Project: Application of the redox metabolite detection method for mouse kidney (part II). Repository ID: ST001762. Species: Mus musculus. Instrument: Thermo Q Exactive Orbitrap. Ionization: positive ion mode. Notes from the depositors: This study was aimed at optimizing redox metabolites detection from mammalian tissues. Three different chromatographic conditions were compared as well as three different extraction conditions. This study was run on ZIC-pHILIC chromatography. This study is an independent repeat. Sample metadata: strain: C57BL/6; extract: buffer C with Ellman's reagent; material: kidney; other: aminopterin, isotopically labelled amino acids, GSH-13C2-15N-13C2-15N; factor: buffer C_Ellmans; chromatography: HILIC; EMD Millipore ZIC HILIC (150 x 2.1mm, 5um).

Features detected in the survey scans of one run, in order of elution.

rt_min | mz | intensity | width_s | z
5.11 | 456.917 | 8.7e4 | 41 | -
5.11 | 203.184 | 8.1e4 | 26 | -
5.14 | 240.109 | 8.5e5 | 29 | 1
5.14 | 137.054 | 7.6e5 | 6 | -
5.14 | 183.101 | 3.1e5 | 22 | -
5.14 | 361.205 | 2.1e5 | 26 | -
5.14 | 239.994 | 2.0e5 | 23 | -
5.14 | 464.374 | 1.7e5 | 76 | 1
5.14 | 838.914 | 1.5e5 | 60 | -
5.14 | 246.134 | 1.1e5 | 26 | -
5.14 | 394.353 | 7.4e4 | 25 | -
5.14 | 229.216 | 6.3e4 | 15 | -
5.14 | 327.078 | 6.1e4 | 9 | -
5.16 | 187.126 | 4.7e5 | 401 | 1
5.16 | 88.076 | 4.4e5 | 41 | -
5.16 | 555.000 | 4.2e5 | 20 | 1
5.16 | 130.123 | 2.8e5 | 19 | -
5.16 | 136.022 | 2.3e5 | 88 | -
5.16 | 337.090 | 9.1e4 | 23 | -
5.19 | 129.105 | 1.9e5 | 6 | -
5.19 | 157.134 | 9.1e4 | 68 | -
5.19 | 90.091 | 6.6e4 | 19 | -
5.19 | 438.379 | 6.4e4 | 37 | -
5.21 | 143.154 | 1.8e5 | 32 | -
5.21 | 437.087 | 1.5e5 | 16 | -
5.21 | 180.110 | 1.2e5 | 82 | -
5.21 | 110.035 | 1.2e5 | 19 | -
5.21 | 98.984 | 8.8e4 | 41 | -
5.21 | 441.947 | 7.7e4 | 22 | -
5.21 | 205.086 | 7.2e4 | 20 | -
5.21 | 278.269 | 6.8e4 | 35 | -
5.23 | 303.071 | 3.0e5 | 40 | -
5.23 | 137.035 | 2.7e5 | 18 | -
5.23 | 245.186 | 1.4e5 | 23 | -
5.23 | 274.081 | 1.3e5 | 19 | -
5.23 | 241.992 | 1.2e5 | 18 | -
5.23 | 114.055 | 1.2e5 | 36 | -
5.23 | 359.073 | 1.1e5 | 23 | -
5.23 | 312.167 | 1.1e5 | 64 | -
5.23 | 408.273 | 1.1e5 | 36 | -
